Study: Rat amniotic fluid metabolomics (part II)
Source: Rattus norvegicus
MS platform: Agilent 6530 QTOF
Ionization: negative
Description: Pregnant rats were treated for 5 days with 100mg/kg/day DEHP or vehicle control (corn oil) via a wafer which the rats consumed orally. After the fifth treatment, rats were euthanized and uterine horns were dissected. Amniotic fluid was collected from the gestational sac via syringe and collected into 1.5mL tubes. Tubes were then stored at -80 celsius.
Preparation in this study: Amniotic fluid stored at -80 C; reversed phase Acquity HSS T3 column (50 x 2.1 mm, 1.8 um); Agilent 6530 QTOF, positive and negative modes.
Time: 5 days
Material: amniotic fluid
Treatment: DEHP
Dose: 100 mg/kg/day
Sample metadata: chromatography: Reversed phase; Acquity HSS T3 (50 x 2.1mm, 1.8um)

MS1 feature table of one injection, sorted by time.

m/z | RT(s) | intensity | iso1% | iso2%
217.017 | 193 | 8.8e2 | - | -
422.065 | 194 | 1.5e3 | - | -
416.050 | 195 | 2.6e3 | - | -
340.034 | 195 | 1.2e3 | - | -
129.057 | 195 | 8.9e2 | - | -
302.057 | 195 | 3.0e3 | - | -
346.037 | 196 | 1.2e3 | - | -
343.976 | 196 | 3.9e3 | - | -
345.974 | 196 | 2.7e3 | - | -
752.230 | 196 | 1.6e3 | 38 | 34
491.132 | 196 | 1.3e3 | 28 | -
529.114 | 196 | 1.3e3 | - | -
762.259 | 196 | 1.3e3 | 47 | -
595.165 | 196 | 1.3e3 | 35 | -
941.382 | 196 | 1.1e3 | - | -
993.322 | 196 | 9.8e2 | - | -
573.131 | 196 | 8.8e2 | - | -
96.961 | 197 | 3.4e3 | - | -
935.364 | 197 | 3.2e3 | 38 | -
382.100 | 197 | 3.2e3 | 20 | -
146.082 | 197 | 2.8e3 | - | -
710.243 | 197 | 2.2e3 | 27 | -
589.154 | 197 | 2.2e3 | 30 | -
511.138 | 197 | 2.0e3 | - | -
344.972 | 197 | 1.4e3 | - | -
342.969 | 197 | 1.3e3 | - | -
758.249 | 197 | 1.3e3 | - | -
481.178 | 197 | 1.2e3 | - | -
768.267 | 197 | 1.1e3 | 36 | -
513.133 | 197 | 1.0e3 | - | -
579.138 | 197 | 1.9e3 | 33 | -
490.126 | 197 | 1.8e3 | - | -
318.031 | 197 | 1.6e3 | - | -
332.094 | 197 | 1.6e3 | - | -
308.087 | 197 | 1.3e3 | - | -
308.002 | 197 | 9.1e2 | - | -
475.167 | 197 | 8.7e2 | - | -
306.991 | 198 | 9.6e2 | - | -
330.117 | 199 | 2.6e3 | - | -
358.149 | 199 | 3.3e3 | 16 | -
232.915 | 200 | 9.4e2 | - | -
149.028 | 201 | 1.6e3 | - | -
157.012 | 201 | 1.8e3 | - | -
248.960 | 201 | 1.6e3 | - | -
217.025 | 201 | 1.2e3 | - | -
113.988 | 201 | 8.8e2 | - | -
164.931 | 202 | 3.3e3 | - | -
217.022 | 202 | 8.7e2 | - | -
146.982 | 202 | 1.5e3 | - | -
197.022 | 202 | 1.2e3 | - | -
177.012 | 202 | 9.0e2 | - | -
304.915 | 203 | 1.0e3 | - | -
166.925 | 203 | 1.1e3 | - | -
232.916 | 204 | 1.3e3 | - | -
310.931 | 206 | 1.6e3 | - | -
180.972 | 207 | 2.5e3 | - | -
235.925 | 207 | 1.0e3 | - | -
102.957 | 207 | 2.2e3 | - | -
190.927 | 207 | 1.3e3 | - | -
207.049 | 207 | 1.1e3 | - | -
166.926 | 209 | 1.0e3 | - | -
247.014 | 209 | 8.9e2 | - | -
270.096 | 209 | 9.8e2 | - | -
177.011 | 210 | 1.8e3 | - | -
257.101 | 210 | 4.0e3 | - | -
297.119 | 210 | 1.2e3 | - | -
315.094 | 210 | 8.6e2 | - | -
407.042 | 211 | 9.8e2 | - | -
341.052 | 211 | 1.7e3 | - | -
161.046 | 212 | 1.6e3 | - | -
349.012 | 212 | 9.3e2 | - | -
254.080 | 213 | 3.2e3 | - | -
135.031 | 213 | 1.5e3 | - | -
334.044 | 213 | 1.2e3 | - | -
256.077 | 213 | 1.1e3 | - | -
303.064 | 213 | 8.9e2 | - | -
265.034 | 213 | 2.7e3 | - | -
145.052 | 213 | 2.6e3 | - | -
323.019 | 213 | 2.1e3 | - | -
274.068 | 213 | 1.8e3 | - | -
492.123 | 213 | 1.3e3 | - | -
559.111 | 213 | 1.2e3 | 52 | 105
549.089 | 213 | 1.2e3 | - | -
709.163 | 213 | 1.0e3 | - | -
497.140 | 214 | 3.3e3 | 37 | 99
655.224 | 214 | 3.1e3 | 51 | -
212.002 | 214 | 2.6e3 | - | -
877.275 | 214 | 1.8e3 | 45 | 77
719.188 | 214 | 1.5e3 | 37 | 57
403.026 | 214 | 1.0e3 | - | -
710.174 | 214 | 9.7e2 | - | -
501.127 | 214 | 9.6e2 | - | -
711.164 | 214 | 8.9e2 | - | -
493.118 | 215 | 4.0e3 | 39 | 29
240.077 | 215 | 3.8e3 | - | -
489.108 | 215 | 3.3e3 | 26 | -
870.259 | 215 | 1.9e3 | 63 | 93
841.306 | 215 | 1.7e3 | 60 | 70
483.090 | 215 | 1.5e3 | 33 | 72
409.345 | 215 | 1.4e3 | - | -
551.089 | 215 | 1.4e3 | - | -
868.262 | 215 | 1.1e3 | 72 | -
875.274 | 215 | 9.6e2 | 64 | -
702.145 | 215 | 9.2e2 | 54 | 59
552.090 | 215 | 9.2e2 | - | -
715.180 | 215 | 9.0e2 | - | -
713.172 | 215 | 9.0e2 | 67 | -
667.176 | 215 | 8.8e2 | - | -
885.286 | 215 | 8.7e2 | - | -
116.055 | 215 | 8.5e2 | - | -
335.035 | 215 | 3.3e3 | - | -
649.209 | 215 | 2.6e3 | 51 | -
144.066 | 215 | 1.6e3 | - | -
249.086 | 215 | 1.5e3 | - | -
325.015 | 215 | 1.4e3 | - | -
717.187 | 215 | 1.3e3 | 49 | -
481.098 | 215 | 1.2e3 | - | -
405.222 | 215 | 1.2e3 | - | -
881.292 | 215 | 1.1e3 | 51 | 100
487.112 | 216 | 2.4e3 | 34 | -
500.138 | 216 | 1.0e3 | - | -
839.309 | 216 | 9.0e2 | 67 | -
251.077 | 217 | 1.0e3 | - | -
339.057 | 217 | 3.6e3 | 20 | -
401.028 | 217 | 2.5e3 | - | -
329.029 | 218 | 1.7e3 | - | -
239.009 | 218 | 1.4e3 | - | -
331.023 | 218 | 1.3e3 | - | -
315.095 | 218 | 1.0e3 | - | -
253.061 | 218 | 9.0e2 | - | -
382.100 | 219 | 3.5e3 | 20 | -
89.025 | 219 | 2.5e3 | - | -
217.029 | 219 | 9.1e2 | - | -
146.982 | 219 | 1.9e3 | - | -
249.038 | 219 | 1.1e3 | - | -
310.115 | 219 | 1.1e3 | - | -
207.051 | 220 | 1.2e3 | - | -
157.011 | 220 | 1.7e3 | - | -
197.025 | 220 | 1.2e3 | - | -
215.033 | 221 | 1.9e3 | - | -
179.055 | 221 | 1.1e3 | - | -
232.918 | 222 | 1.2e3 | - | -
232.914 | 224 | 1.3e3 | - | -
136.862 | 224 | 9.7e2 | - | -
113.989 | 225 | 9.9e2 | - | -
304.913 | 226 | 1.3e3 | - | -
235.925 | 228 | 8.7e2 | - | -
249.038 | 228 | 2.2e3 | - | -
239.008 | 229 | 9.1e2 | - | -
422.113 | 230 | 9.4e2 | - | -
146.938 | 231 | 9.7e2 | - | -
316.003 | 232 | 1.7e3 | - | -
318.002 | 232 | 1.4e3 | - | -
286.091 | 232 | 1.3e3 | - | -
473.193 | 232 | 3.6e3 | 27 | 33
308.135 | 232 | 1.5e3 | - | -
437.218 | 232 | 1.4e3 | - | -
332.097 | 232 | 1.3e3 | - | -
131.073 | 232 | 8.6e2 | - | -
378.918 | 232 | 8.6e2 | - | -
232.916 | 233 | 1.7e3 | - | -
197.023 | 237 | 1.5e3 | - | -
235.925 | 238 | 1.0e3 | - | -
130.963 | 239 | 1.1e3 | - | -
215.036 | 239 | 9.0e2 | - | -
137.024 | 242 | 1.4e3 | - | -
166.925 | 243 | 1.7e3 | - | -
196.061 | 243 | 1.0e3 | - | -
248.961 | 244 | 1.8e3 | - | -
190.054 | 244 | 1.2e3 | - | -
232.914 | 247 | 1.4e3 | - | -
190.928 | 247 | 1.2e3 | - | -
284.125 | 248 | 1.9e3 | - | -
310.931 | 250 | 1.7e3 | - | -
304.914 | 251 | 1.4e3 | - | -
104.954 | 251 | 1.0e3 | - | -
170.943 | 251 | 8.7e2 | - | -
199.054 | 253 | 1.5e3 | - | -
222.076 | 253 | 2.3e3 | - | -
158.082 | 255 | 1.5e3 | - | -
203.082 | 257 | 1.9e3 | - | -
254.079 | 257 | 1.5e3 | - | -
198.046 | 257 | 1.8e3 | - | -
218.104 | 257 | 1.5e3 | - | -
333.028 | 257 | 1.0e3 | - | -
85.067 | 258 | 8.8e2 | - | -
327.001 | 258 | 2.3e3 | - | -
343.073 | 258 | 1.7e3 | - | -
349.090 | 258 | 1.5e3 | - | -
255.000 | 258 | 9.6e2 | - | -
265.030 | 259 | 3.1e3 | 14 | -
256.960 | 259 | 9.9e2 | - | -
411.060 | 259 | 9.7e2 | - | -
394.988 | 259 | 9.6e2 | - | -
241.070 | 260 | 1.7e3 | - | -
310.935 | 260 | 1.1e3 | - | -
333.020 | 261 | 8.9e2 | - | -
145.043 | 262 | 2.8e3 | 20 | -
178.976 | 262 | 1.6e3 | - | -
181.017 | 263 | 1.6e3 | - | -
248.973 | 265 | 1.7e3 | - | -
256.958 | 267 | 9.4e2 | - | -
334.056 | 268 | 3.1e3 | - | -
342.088 | 268 | 2.6e3 | - | -
333.057 | 268 | 1.4e3 | - | -
343.086 | 268 | 1.1e3 | - | -
248.962 | 269 | 1.4e3 | - | -
215.036 | 270 | 1.1e3 | - | -
256.953 | 271 | 9.5e2 | - | -
215.033 | 272 | 1.1e3 | - | -
235.925 | 272 | 9.7e2 | - | -
310.931 | 273 | 1.7e3 | - | -
170.943 | 274 | 9.0e2 | - | -
203.002 | 274 | 1.6e3 | - | -
281.111 | 275 | 2.9e3 | 14 | -
207.051 | 275 | 1.1e3 | - | -
349.098 | 275 | 1.0e3 | - | -
378.916 | 275 | 8.5e2 | - | -
92.928 | 275 | 1.0e3 | - | -
102.957 | 276 | 2.4e3 | - | -
232.914 | 278 | 1.2e3 | - | -
138.056 | 278 | 1.3e3 | - | -
145.930 | 279 | 9.4e2 | - | -
182.044 | 279 | 9.5e2 | - | -
225.050 | 281 | 8.6e2 | - | -
394.989 | 281 | 1.1e3 | - | -
417.074 | 281 | 1.0e3 | - | -
343.071 | 282 | 3.4e3 | - | -
349.088 | 282 | 2.7e3 | - | -
241.069 | 282 | 1.9e3 | 17 | -
85.066 | 282 | 1.1e3 | - | -
250.981 | 282 | 9.5e2 | - | -
327.000 | 282 | 3.6e3 | 11 | -
433.146 | 282 | 1.8e3 | 19 | -
411.060 | 282 | 1.6e3 | 21 | -
495.115 | 282 | 9.9e2 | - | -
309.119 | 282 | 8.9e2 | - | -
265.031 | 283 | 4.0e3 | 13 | -
189.012 | 283 | 3.5e3 | - | -
248.986 | 283 | 2.3e3 | - | -
160.841 | 283 | 1.4e3 | - | -
339.059 | 283 | 1.4e3 | - | -
427.129 | 283 | 1.2e3 | - | -
411.057 | 283 | 1.8e3 | 19 | -
333.026 | 283 | 1.6e3 | - | -
225.046 | 284 | 1.1e3 | - | -
188.018 | 284 | 1.1e3 | - | -
401.025 | 284 | 9.1e2 | - | -
330.096 | 284 | 8.7e2 | - | -
162.839 | 285 | 1.3e3 | - | -
214.032 | 285 | 9.0e2 | - | -
316.970 | 285 | 1.2e3 | - | -
215.033 | 285 | 9.8e2 | - | -
246.038 | 286 | 1.0e3 | - | -
333.020 | 287 | 1.1e3 | - | -
157.009 | 287 | 9.0e2 | - | -
248.978 | 289 | 2.0e3 | - | -
188.032 | 291 | 1.4e3 | - | -
165.018 | 292 | 1.3e3 | - | -
304.913 | 293 | 1.2e3 | - | -
188.035 | 293 | 1.8e3 | - | -
191.019 | 294 | 1.3e3 | - | -
175.959 | 296 | 1.1e3 | - | -
121.029 | 296 | 1.0e3 | - | -
235.925 | 299 | 9.2e2 | - | -
146.981 | 300 | 8.8e2 | - | -
303.110 | 301 | 8.5e2 | - | -
315.096 | 302 | 2.3e3 | 23 | -
197.035 | 302 | 1.1e3 | - | -
89.025 | 302 | 9.8e2 | - | -
230.102 | 304 | 1.6e3 | - | -
207.931 | 304 | 1.3e3 | - | -
363.072 | 304 | 1.5e3 | - | -
130.086 | 304 | 9.7e2 | - | -
982.990 | 306 | 1.4e3 | - | -
238.931 | 306 | 8.6e2 | - | -
207.051 | 307 | 1.1e3 | - | -
235.925 | 308 | 1.0e3 | - | -
175.961 | 308 | 9.2e2 | - | -
378.919 | 308 | 8.6e2 | - | -
197.025 | 309 | 1.2e3 | - | -
304.914 | 311 | 1.4e3 | - | -
170.944 | 312 | 8.9e2 | - | -
207.932 | 312 | 1.2e3 | - | -
130.963 | 313 | 1.5e3 | - | -
261.103 | 314 | 3.2e3 | 16 | -
249.052 | 315 | 1.3e3 | - | -
222.013 | 315 | 1.2e3 | - | -
196.997 | 317 | 3.6e3 | - | -
334.984 | 317 | 2.8e3 | 17 | -
256.965 | 317 | 2.1e3 | - | -
249.049 | 317 | 1.7e3 | - | -
222.016 | 317 | 1.1e3 | - | -
324.953 | 317 | 9.5e2 | - | -
427.022 | 317 | 1.1e3 | - | -
195.997 | 317 | 1.0e3 | - | -
233.028 | 317 | 8.5e2 | - | -
273.013 | 318 | 2.7e3 | - | -
359.034 | 318 | 1.9e3 | 21 | -
402.972 | 318 | 8.8e2 | - | -
230.105 | 318 | 9.3e2 | - | -
152.978 | 321 | 8.7e2 | - | -
242.014 | 325 | 1.1e3 | - | -
300.903 | 328 | 8.9e2 | - | -
199.056 | 328 | 1.5e3 | - | -
378.917 | 328 | 1.2e3 | - | -
207.051 | 328 | 1.2e3 | - | -
175.960 | 328 | 1.0e3 | - | -
448.947 | 330 | 1.0e3 | - | -
270.938 | 330 | 1.0e3 | - | -
280.966 | 331 | 1.7e3 | - | -
248.961 | 334 | 1.9e3 | - | -
230.955 | 335 | 8.7e2 | - | -
232.916 | 336 | 1.6e3 | - | -
192.066 | 336 | 2.4e3 | - | -
238.931 | 336 | 9.4e2 | - | -
151.039 | 337 | 1.5e3 | - | -
130.087 | 339 | 1.1e3 | - | -
479.114 | 339 | 1.1e3 | - | -
371.124 | 339 | 9.1e2 | - | -
130.963 | 341 | 1.3e3 | - | -
207.931 | 342 | 1.4e3 | - | -
159.066 | 344 | 1.0e3 | - | -
170.944 | 345 | 9.3e2 | - | -
207.053 | 345 | 9.0e2 | - | -
188.092 | 346 | 2.2e3 | - | -
332.125 | 347 | 1.9e3 | 24 | -
232.913 | 347 | 1.5e3 | - | -
197.024 | 347 | 1.3e3 | - | -
92.928 | 349 | 1.2e3 | - | -
207.050 | 353 | 9.0e2 | - | -
136.863 | 357 | 9.6e2 | - | -
191.020 | 358 | 1.0e3 | - | -
300.902 | 362 | 9.4e2 | - | -
235.927 | 363 | 9.8e2 | - | -
197.026 | 363 | 9.6e2 | - | -
207.050 | 364 | 1.0e3 | - | -
256.954 | 365 | 8.8e2 | - | -
401.200 | 366 | 2.1e3 | - | -
391.173 | 366 | 2.1e3 | - | -
393.170 | 366 | 9.3e2 | - | -
199.055 | 367 | 1.6e3 | - | -
189.113 | 367 | 9.2e2 | - | -
189.111 | 367 | 9.7e2 | - | -
189.029 | 368 | 8.5e2 | - | -
191.023 | 368 | 9.0e2 | - | -
232.915 | 374 | 1.9e3 | - | -
197.023 | 375 | 1.2e3 | - | -
157.012 | 375 | 1.1e3 | - | -
256.954 | 375 | 8.6e2 | - | -
279.057 | 376 | 1.2e3 | - | -
191.023 | 376 | 9.6e2 | - | -
244.083 | 376 | 9.2e2 | - | -
311.068 | 376 | 1.1e3 | - | -
207.053 | 376 | 1.0e3 | - | -
158.083 | 378 | 1.2e3 | - | -
190.927 | 379 | 1.4e3 | - | -
178.976 | 381 | 1.7e3 | - | -
199.056 | 382 | 1.4e3 | - | -
419.090 | 382 | 9.1e2 | - | -
429.116 | 382 | 2.3e3 | 24 | -
397.107 | 382 | 1.7e3 | 25 | 38
378.918 | 382 | 1.1e3 | - | -
497.106 | 382 | 9.3e2 | - | -
152.979 | 383 | 9.2e2 | - | -
157.011 | 384 | 1.2e3 | - | -
215.032 | 384 | 9.6e2 | - | -
230.954 | 386 | 8.5e2 | - | -
102.957 | 386 | 3.0e3 | - | -
317.074 | 389 | 1.0e3 | - | -
207.050 | 389 | 9.2e2 | - | -
230.955 | 390 | 8.6e2 | - | -
338.090 | 392 | 9.0e2 | - | -
248.961 | 393 | 2.1e3 | - | -
189.043 | 394 | 9.2e2 | - | -
475.093 | 394 | 1.0e3 | - | -
189.045 | 395 | 9.3e2 | - | -
403.093 | 396 | 1.7e3 | - | -
381.110 | 397 | 2.4e3 | - | -
283.133 | 397 | 3.3e3 | 22 | -
239.145 | 397 | 1.1e3 | - | -
481.109 | 397 | 1.0e3 | - | -
238.930 | 399 | 1.0e3 | - | -
92.928 | 400 | 8.6e2 | - | -
283.084 | 400 | 1.9e3 | - | -
241.119 | 400 | 1.1e3 | - | -
957.978 | 402 | 8.5e2 | - | -
175.959 | 402 | 1.1e3 | - | -
235.925 | 402 | 1.1e3 | - | -
273.090 | 403 | 1.0e3 | - | -
215.033 | 403 | 9.3e2 | - | -
166.924 | 404 | 1.9e3 | - | -
238.932 | 404 | 9.1e2 | - | -
207.050 | 407 | 9.9e2 | - | -
172.098 | 409 | 1.4e3 | - | -
232.918 | 409 | 1.4e3 | - | -
130.087 | 410 | 9.8e2 | - | -
175.050 | 411 | 1.5e3 | - | -
215.032 | 411 | 9.2e2 | - | -
300.903 | 412 | 1.0e3 | - | -
